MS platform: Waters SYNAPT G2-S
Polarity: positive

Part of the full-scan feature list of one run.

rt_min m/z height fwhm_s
12.93 474.402 3.1e2 9
12.93 339.289 2.9e2 4
12.93 413.266 2.8e2 6
12.93 801.564 2.4e2 2
12.93 943.734 2.4e2 3
12.93 791.566 4.9e2 3
12.93 614.482 4.4e2 6
12.93 647.343 4.1e2 8
12.93 598.339 2.9e2 3
12.93 487.206 2.8e2 3
12.93 441.314 2.7e2 3
12.93 790.591 2.4e2 2
12.95 886.719 2.7e2 5
12.95 912.742 3.5e2 4
12.95 923.689 3.0e2 8
12.95 679.479 2.6e2 4
12.96 441.294 3.5e2 7
12.96 545.400 3.3e2 4
12.96 399.326 3.1e2 16
12.96 419.316 2.6e2 5
12.96 611.352 2.6e2 2
12.96 914.743 2.4e2 4
12.97 910.724 4.2e2 1
12.97 607.552 4.2e2 6
12.97 605.474 3.3e2 6
12.97 909.730 3.6e2 3
12.97 666.636 2.5e2 3
12.97 967.728 2.5e2 4
12.97 955.733 3.9e2 6
12.97 363.310 3.6e2 12
12.97 501.379 3.4e2 3
12.97 955.681 2.6e2 3
12.97 901.708 2.5e2 4
12.97 702.542 2.3e2 1
12.97 663.451 2.3e2 3
12.97 195.124 2.3e2 6
12.98 953.734 5.4e2 3
12.98 381.253 3.3e2 5
12.98 732.451 3.1e2 6
12.98 814.590 2.9e2 4
